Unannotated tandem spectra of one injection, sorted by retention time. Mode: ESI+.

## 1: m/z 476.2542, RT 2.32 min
strong (50-100%): [427.2145]
medium (15-50%): [153.0564, 171.0612, 185.0806, 197.0789, 215.0921, 249.0989, 259.1198, 283.1651, 321.1486, 347.1698, 361.2168, 391.1997, 428.2217]
weak (0-15%): [107.0672, 109.0247, 129.0548, 130.0621, 133.0854, 166.0508, 172.0661, 175.0620, 181.0624, 187.1121, 195.1237, 216.0928, 241.1072, 242.1019, 277.1263, 314.2054, 322.1513, 329.1668, 348.1707, 365.1461, 407.6661, 409.2227]

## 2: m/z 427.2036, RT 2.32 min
strong (50-100%): [153.0503, 195.1213, 293.0923]
medium (15-50%): [82.0350, 97.0305, 141.0576, 171.0548, 173.0663, 185.0808, 187.8999, 212.0955, 215.0906, 216.0848, 242.1057, 250.8710, 259.1144, 268.9919, 290.8957, 301.0712, 304.1361, 305.1573, 313.1067, 321.8146, 328.9784, 341.7779, 347.1761, 357.2256, 360.9593, 368.8820, 378.6934, 392.2245, 424.2600, 425.1603, 425.2510]
weak (0-15%): [151.0957, 303.1526]

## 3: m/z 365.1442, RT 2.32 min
strong (50-100%): [175.1297, 250.0190, 254.1086, 277.0939, 307.1816, 308.7943, 310.0694, 311.0772, 329.2162, 363.1654]
medium (15-50%): [289.1015, 307.2577]

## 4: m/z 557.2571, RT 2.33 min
strong (50-100%): [216.0396, 249.1013, 271.0438, 309.3365, 403.2119, 435.8091, 448.8043, 497.1962, 509.1853, 523.5722, 555.2697]
medium (15-50%): [143.0806, 261.1432, 325.0632, 326.8168, 363.1605, 365.8557, 380.9765, 388.8225, 481.2455, 517.1313, 523.4802, 537.8682, 548.6049, 555.3319]
weak (0-15%): [333.1576, 370.4492]

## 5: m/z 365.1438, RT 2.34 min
strong (50-100%): [363.1613]
medium (15-50%): [87.0516, 95.0607, 209.0299, 248.0267, 273.0916, 278.8647, 298.9172, 303.0830, 305.1504, 321.1209, 337.9878, 346.2415, 347.1592, 347.9290]
weak (0-15%): [226.0814, 250.2503, 302.9577, 331.6935]

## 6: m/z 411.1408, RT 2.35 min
strong (50-100%): [365.1488]
medium (15-50%): [109.0263, 173.0240, 189.0415, 194.0671, 199.1318, 209.0981, 251.0811, 257.8963, 301.8371, 321.1259, 346.8860, 354.8362, 369.0226, 391.1923, 403.1169, 409.1891]
weak (0-15%): [244.0601, 249.0875, 260.8001, 261.0317, 287.9702, 292.0599, 295.2449, 314.8546, 320.8991, 350.1293, 354.8674, 364.6761, 366.8280, 389.8792, 390.0403, 391.1342, 392.0864, 392.2669]

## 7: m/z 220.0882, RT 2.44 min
strong (50-100%): [145.0488]
medium (15-50%): [89.0576, 134.9971, 144.8660, 145.0855, 189.0381, 197.9791, 200.0835]
weak (0-15%): [156.8878, 197.8963]

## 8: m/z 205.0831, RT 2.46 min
strong (50-100%): [161.0603, 183.0791]
medium (15-50%): [126.0439, 131.0061, 139.0524, 148.0576, 163.0237, 181.0366]
weak (0-15%): [134.9401, 170.9605, 183.8362, 186.8826, 186.9945, 189.0455]

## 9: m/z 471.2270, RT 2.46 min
strong (50-100%): [468.2492, 469.2490]
medium (15-50%): [153.0560, 171.0635, 195.1192, 197.0806, 215.0893, 216.0940, 259.1191, 273.1298, 303.1447, 347.1694]
weak (0-15%): [100.1120, 131.0812, 133.0891, 146.9478, 151.0947, 172.0748, 185.0818, 186.9784, 196.1256, 217.1127, 229.1071, 229.1609, 230.1172, 233.1090, 242.1058, 252.9518, 271.1058, 387.0564, 394.0717, 413.1846, 426.9679, 443.1554, 445.2072, 454.0736]

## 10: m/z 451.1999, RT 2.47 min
strong (50-100%): [213.1096]
medium (15-50%): [127.1557, 191.9304, 211.1016, 239.1627, 310.1164, 324.3606, 331.1231, 355.8313, 377.0354, 379.9152, 394.3858, 396.0533, 397.8453, 401.0568, 409.1838, 424.8355, 433.8990, 434.2358, 435.2307, 436.2250]

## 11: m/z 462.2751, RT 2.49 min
strong (50-100%): [445.2627]
medium (15-50%): [446.2673]
weak (0-15%): [101.0587, 133.0865, 177.1114, 189.1122, 195.1230, 207.1160, 303.0835, 339.2028, 357.2127, 393.2202, 447.2802]

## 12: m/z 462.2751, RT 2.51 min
strong (50-100%): [445.2626]
medium (15-50%): [446.2674]
weak (0-15%): [101.0616, 133.0854, 138.0612, 145.0858, 175.1206, 177.1103, 181.0469, 189.1115, 191.0316, 195.1260, 222.1476, 239.1452, 251.1473, 260.1604, 283.1729, 293.1289, 312.0992, 343.1215, 357.2149, 357.4033, 418.0560, 443.0915, 445.3549, 447.2747, 447.3266]

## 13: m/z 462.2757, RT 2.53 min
strong (50-100%): [445.2616]
medium (15-50%): [446.2682]
weak (0-15%): [109.0604, 131.0734, 133.0839, 145.0833, 167.0604, 173.0787, 177.1114, 189.1136, 247.1374, 284.1803, 293.1255, 295.1723, 298.0876, 312.0955, 315.0763, 321.1105, 383.2297, 388.8867, 401.2267, 403.0272, 403.2469, 412.9494, 441.0434, 446.3029, 446.3836, 446.8694, 447.2660]

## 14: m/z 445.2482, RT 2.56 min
strong (50-100%): [265.1414]
medium (15-50%): [89.0548, 97.0406, 101.0603, 120.0752, 133.0834, 177.1139, 189.1172, 193.0875, 195.1213, 212.0679, 221.1368, 229.1110, 232.0415, 234.1391, 239.1478, 251.1390, 252.9019, 276.9196, 293.1418, 312.1015, 322.8636, 330.0920, 381.0699, 404.1139, 410.1030, 417.9848, 426.9558]
weak (0-15%): [161.0607, 179.1286, 251.0302, 295.1804, 357.1994, 397.2166, 411.1671, 427.2541]

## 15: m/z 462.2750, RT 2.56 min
strong (50-100%): [445.2666]
medium (15-50%): [102.0739, 149.0587, 177.1134, 181.0495, 209.1159, 249.0111, 329.1728, 330.0775, 333.8618, 357.2192, 446.2710]
weak (0-15%): [89.0612, 134.0940, 149.0927, 163.0916, 171.0605, 171.0900, 185.0722, 191.1004, 203.0671, 207.0959, 247.0946, 263.1313, 266.1440, 268.0684, 269.0495, 277.0887, 321.1021, 388.0648, 405.2868, 414.8446, 417.9626, 447.2674, 453.6783, 460.2630]

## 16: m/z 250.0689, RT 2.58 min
strong (50-100%): [193.0637]
medium (15-50%): [184.0578, 219.0172]
weak (0-15%): [85.0318, 107.0518, 108.0478, 115.0505, 119.0130, 133.0481, 153.1364, 155.0516, 159.0002, 161.0097, 177.0030, 181.0524, 185.1754, 189.0068, 191.0271, 201.0046, 203.9513, 205.0559, 212.9203, 221.0217, 230.9269, 232.1523, 232.9963, 237.0247, 241.9130, 247.0722]

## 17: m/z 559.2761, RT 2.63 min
strong (50-100%): [109.0263, 303.1420, 315.1406, 347.1688, 391.1957, 435.2170]
medium (15-50%): [133.0938, 153.0534, 177.1129, 197.0770, 215.0906, 239.1517, 241.1029, 259.1142, 260.1229, 285.1299, 304.1431, 348.1765, 392.1962, 409.2046]
weak (0-15%): [141.0516, 151.0970, 171.0629, 196.1398, 224.0743, 233.0461, 237.1336, 264.1509, 316.1399, 361.2303, 391.1443, 391.2451, 401.0736, 436.2227, 463.0574, 511.1992]

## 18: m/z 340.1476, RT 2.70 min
strong (50-100%): [337.6512, 338.1551]
medium (15-50%): [193.0647, 195.0554, 217.1000, 219.0790, 320.0977]
weak (0-15%): [93.0532, 107.0679, 109.0271, 126.0625, 129.0542, 135.0522, 149.0123, 153.0536, 158.9938, 161.0109, 162.0521, 166.0532, 173.0758, 177.0030, 190.0672, 191.0564, 197.0743, 211.0441, 215.0831, 225.0667, 248.0949, 263.1014, 277.0968, 278.1061, 303.1416, 305.1466, 307.1433, 323.0865, 337.1558]

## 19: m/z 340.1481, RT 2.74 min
strong (50-100%): [195.1224, 338.1558]
medium (15-50%): [89.0592, 133.0844, 153.0536, 158.9970, 167.0718, 175.0547, 193.0626, 219.0837, 239.1490, 303.1460, 320.1027, 329.1082]
weak (0-15%): [99.0422, 107.0707, 111.0382, 129.0526, 171.0642, 173.1089, 187.0727, 195.0602, 197.0798, 215.0954, 217.1068, 219.1066, 237.0414, 239.0870, 249.1093, 251.0779, 259.1114, 263.1065, 283.1694, 285.1373, 321.0970, 322.1441]

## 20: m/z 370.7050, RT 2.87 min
strong (50-100%): [89.0585, 109.0286, 133.0864, 151.0959, 173.0753, 195.1234, 217.1017, 239.1490, 261.1297, 305.1606]
medium (15-50%): [99.0442, 134.0866, 153.0561, 175.0957, 177.1106, 179.0670, 197.0773, 229.1020, 238.1076, 241.1056, 259.1172, 283.1787, 285.1310, 347.1714, 349.1807, 357.1882]
weak (0-15%): [125.0580, 135.0477, 153.1074, 187.0945, 193.0960, 207.0909, 262.1116, 295.1471, 300.2114, 317.1532]

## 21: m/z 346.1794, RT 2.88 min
strong (50-100%): [133.0850, 151.0972, 195.1211]
medium (15-50%): [89.0611, 97.0252, 109.0270, 133.1045, 134.0928, 153.0561, 171.0679, 175.0955, 181.0532, 182.0472, 196.1019, 197.0796, 234.0993, 239.1812, 244.0553, 249.1136, 270.0619, 273.1346, 283.1826, 287.1483, 296.0934, 303.0903, 303.1492, 323.0334, 327.1943]
weak (0-15%): [107.0535, 152.0775, 199.0589, 241.1019, 304.1546, 314.1010, 326.0836, 329.1618]

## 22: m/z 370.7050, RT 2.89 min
strong (50-100%): [89.0588, 151.0957, 173.0801, 195.1187, 217.1027, 261.1305, 305.1551]
medium (15-50%): [109.0272, 125.0593, 129.0518, 133.0854, 153.0538, 207.0932, 229.1059, 239.1470, 241.1106, 256.1720, 259.1179, 283.1754, 285.1273, 303.1426, 347.1675, 349.1833]
weak (0-15%): [85.0459, 121.0865, 154.0607, 168.1256, 171.0642, 177.1119, 221.1402, 295.1448, 308.0259, 314.1638, 348.1755, 357.1835, 369.1527]

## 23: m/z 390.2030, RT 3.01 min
strong (50-100%): [239.1456, 347.1706]
medium (15-50%): [88.0461, 109.0261, 121.0455, 125.0591, 133.0828, 137.0597, 149.0209, 153.0379, 153.0552, 177.0508, 178.1099, 190.0469, 195.0573, 195.1175, 195.1321, 197.0757, 235.0164, 267.1323, 277.0385, 281.1585, 284.1591, 285.1330, 290.0882, 326.1405, 329.8403, 335.6567, 346.1460, 349.9305, 353.2175, 368.1606, 370.8802, 371.2549, 373.2244, 388.1808]

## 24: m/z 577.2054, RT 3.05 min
strong (50-100%): [241.1091, 303.1451, 435.2216, 479.2448]
medium (15-50%): [97.0289, 109.0398, 133.0824, 153.0571, 167.0646, 177.1030, 195.1165, 215.0861, 239.1474, 251.0927, 259.1184, 283.2271, 321.1154, 321.1480, 339.1851, 347.1687, 348.1737, 349.1844, 391.1893, 409.7139, 411.4991, 438.2360, 448.2129, 459.2330, 465.0174, 470.7802, 481.3058, 493.2943, 495.1481, 508.8628, 574.2150, 575.2729]

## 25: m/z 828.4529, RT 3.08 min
strong (50-100%): [241.1109, 466.7135, 469.7213, 479.2637, 567.3019, 603.2130, 779.4089]
medium (15-50%): [131.0762, 206.9245, 254.0826, 285.1251, 310.0713, 313.0442, 329.1618, 330.9119, 382.0871, 393.1665, 411.9574, 418.2090, 423.9996, 435.2155, 445.2531, 488.7850, 523.2752, 525.1747, 549.4651, 611.3276, 611.3741, 639.3248, 655.7988, 657.6271, 658.8856, 727.6417, 811.4434, 823.9370, 825.9706]

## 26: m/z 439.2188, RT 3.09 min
strong (50-100%): [217.1039, 261.1284]
medium (15-50%): [109.0262, 133.0849, 153.0529, 173.0796, 239.1475, 305.1519, 349.1814, 393.2087, 437.2410]
weak (0-15%): [89.0580, 124.0988, 125.0565, 151.0931, 168.1167, 195.1202, 197.0805, 199.0893, 215.0917, 218.1086, 240.1465, 241.1063, 256.1698, 262.1353, 273.1333, 303.1497, 317.1570, 350.1912, 364.9221, 391.1899, 392.1977, 413.1776, 423.2102, 435.2190, 436.2237]

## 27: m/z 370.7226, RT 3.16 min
strong (50-100%): [89.0592, 133.0854, 177.1102]
medium (15-50%): [221.1368, 362.2186]
weak (0-15%): [107.0682, 133.1084, 133.1278, 134.0868, 155.0953, 164.1007, 166.0895, 173.1274, 177.1414, 178.1129, 188.1020, 199.1239, 210.1203, 217.1083, 219.1240, 223.1477, 225.0778, 232.1383, 239.1499, 263.9167, 265.1621, 283.1727, 284.1775, 309.1914, 317.1646, 325.8715, 327.2026, 353.2156, 357.1553, 363.2374, 368.1863]

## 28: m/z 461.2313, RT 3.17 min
strong (50-100%): [217.1052, 261.1310]
medium (15-50%): [89.0568, 153.0571, 161.0612, 195.1223, 239.1450, 241.1145, 262.1280, 283.1743, 285.1323, 305.1544, 317.1481, 349.1812, 351.1805, 361.1856, 391.1984, 393.2064, 431.1827, 437.2392]
weak (0-15%): [87.0409, 104.0809, 109.0277, 127.0791, 137.1392, 205.0904, 284.1496, 286.1417, 317.1663, 327.1985, 337.1615, 339.1635, 413.1751, 426.2229, 436.2394, 457.1915]

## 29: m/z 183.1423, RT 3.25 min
strong (50-100%): [156.1377]
medium (15-50%): [100.0749]
weak (0-15%): [95.0468, 97.9703, 131.9693, 141.9574, 157.1407, 177.9765]

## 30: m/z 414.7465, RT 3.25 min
strong (50-100%): [89.0588, 133.0850, 177.1110]
medium (15-50%): [221.1365, 406.2452]
weak (0-15%): [117.0886, 131.0671, 134.0933, 144.0770, 155.0981, 164.1032, 166.0875, 173.0751, 175.0953, 178.1139, 188.1010, 195.1215, 199.1236, 208.1320, 210.1147, 239.1478, 243.1509, 265.1647, 283.1730, 309.2002, 327.2006, 384.2362, 395.2195, 406.7496]

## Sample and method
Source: Homo sapiens
MS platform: maXis
Study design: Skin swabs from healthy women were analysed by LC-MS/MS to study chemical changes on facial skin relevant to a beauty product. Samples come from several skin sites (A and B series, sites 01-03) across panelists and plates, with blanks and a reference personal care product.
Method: C18 reverse phase, ESI positive, maXis
Extract: ethanol-water 1:1
Clinical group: healthy
Material: facial skin swab
Dataset: Shiseido skin samples
